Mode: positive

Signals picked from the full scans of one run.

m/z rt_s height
186.969 751 5.4e1
110.019 751 4.5e1
182.969 751 5.4e1
128.953 752 2.5e1
140.957 752 1.9e1
112.517 752 3.1e1
517.369 752 2.2e1
313.906 752 1.2e1
137.965 753 2.3e1
184.985 753 5.9e1
125.959 753 1.9e1
108.961 753 1.7e1
100.011 753 1.7e1
130.964 754 2.1e1
165.986 754 2.1e1
142.996 754 1.7e1
110.016 754 3.8e1
169.980 754 1.2e1
523.358 755 2.3e1
301.141 755 4.5e1
149.951 756 1.7e1
112.964 757 1.4e1
158.960 758 4.9e1
140.957 758 1.6e1
113.964 759 4.8e1
110.018 759 4.7e1
178.993 759 1.5e1
156.994 759 1.8e1
313.912 759 1.5e1
144.984 759 1.3e1
114.015 759 1.2e1
101.506 761 1.2e1
184.983 761 5.9e1
223.986 761 2.9e1
182.965 762 5.8e1
473.347 762 4.3e1
284.906 762 1.3e1
101.071 763 2.4e1
117.959 763 1.4e1
145.957 763 2.5e1
100.957 764 1.3e1
145.955 765 3.3e1
130.967 765 1.9e1
195.994 765 1.8e1
429.317 766 5.8e1
473.347 767 4.5e1
517.387 767 1.8e1
113.016 767 3.0e1
424.365 768 1.4e1
126.969 768 1.3e1
223.993 768 3.9e1
112.969 769 1.3e1
195.991 769 1.2e1
108.963 769 1.6e1
158.963 770 5.4e1
130.971 770 1.8e1
117.964 770 1.4e1
113.966 772 4.6e1
115.964 772 3.7e1
429.322 772 5.0e1
140.995 772 4.2e1
313.901 772 1.7e1
182.967 773 5.6e1
184.982 773 5.1e1
125.967 773 1.9e1
114.016 773 1.2e1
138.971 774 2.4e1
144.985 774 1.4e1
363.315 774 1.4e1
517.371 774 1.2e1
100.013 774 1.7e1
165.986 776 2.1e1
143.958 777 6.1e1
385.301 777 4.6e1
243.889 777 2.5e1
531.268 778 1.3e1
111.520 778 5.0e1
145.956 779 3.0e1
125.970 779 1.4e1
184.983 780 5.9e1
154.973 780 3.9e1
178.996 781 1.2e1
115.965 782 4.4e1
256.911 782 1.4e1
509.299 782 1.2e1
313.906 783 1.2e1
112.516 784 3.2e1
100.012 784 2.2e1
154.969 784 4.0e1
182.964 785 6.1e1
141.958 785 5.3e1
243.888 785 2.9e1
429.325 785 1.8e1
241.885 785 3.1e1
128.954 785 2.1e1
245.883 785 1.7e1
156.989 785 1.4e1
186.975 786 4.2e1
137.962 786 1.7e1
128.948 786 1.6e1
130.968 786 1.3e1
575.420 786 1.9e1
101.072 787 2.1e1
101.008 788 1.4e1
117.958 788 2.0e1
241.883 789 3.1e1
526.434 789 1.4e1
337.274 790 3.5e1
341.267 790 2.9e1
184.983 792 6.8e1
138.974 792 1.8e1
156.988 792 1.5e1
223.986 793 4.1e1
137.961 793 1.7e1
141.986 793 4.2e1
108.960 793 1.3e1
163.989 793 1.2e1
223.990 794 3.7e1
158.959 795 2.7e1
297.239 795 1.3e1
101.071 795 2.7e1
140.996 796 4.6e1
142.992 796 1.9e1
117.960 796 1.7e1
531.383 797 1.8e1
195.992 797 1.6e1
108.965 797 1.3e1
100.012 798 2.1e1
142.986 798 2.1e1
138.976 799 2.2e1
158.966 799 4.7e1
145.952 799 2.4e1
137.966 799 1.3e1
241.885 800 2.8e1
112.517 800 3.3e1
101.507 801 1.2e1
128.949 801 1.5e1
125.968 802 2.0e1
145.959 802 3.0e1
138.971 803 1.7e1
141.958 804 5.1e1
154.967 804 3.8e1
113.015 804 3.5e1
140.996 805 5.1e1
258.909 806 1.5e1
125.961 806 1.3e1
101.509 806 1.2e1
140.952 806 2.4e1
108.959 807 1.4e1
482.413 808 1.2e1
113.964 808 3.5e1
165.989 808 3.2e1
178.994 810 1.4e1
145.954 810 3.3e1
140.994 811 4.7e1
115.965 811 3.9e1
140.952 811 1.7e1
111.520 812 6.0e1
243.883 812 3.4e1
241.886 812 3.4e1
165.987 813 2.7e1
144.979 813 1.6e1
101.504 813 1.3e1
592.556 813 1.2e1
100.011 814 2.3e1
142.990 815 2.4e1
113.969 815 2.2e1
101.069 815 2.1e1
183.965 815 1.4e1
243.888 816 4.1e1
620.617 816 1.2e1
154.970 816 3.6e1
443.341 816 2.7e1
284.914 816 2.1e1
101.009 817 1.4e1
140.996 817 5.5e1
117.959 818 1.7e1
138.976 818 2.1e1
182.964 819 7.4e1
241.888 819 2.4e1
137.965 819 2.2e1
505.251 820 5.4e1
125.970 820 1.7e1
115.962 821 3.1e1
195.994 821 1.7e1
113.963 822 2.5e1
178.995 822 1.3e1
465.256 823 3.6e1
138.975 823 2.0e1
145.958 824 3.8e1
312.256 824 2.5e1
483.280 824 1.9e1
144.976 824 1.6e1
156.990 824 1.3e1
144.981 825 2.0e1
313.906 825 1.3e1
111.520 826 6.3e1
223.990 826 5.2e1
186.982 826 4.6e1
100.013 826 2.2e1
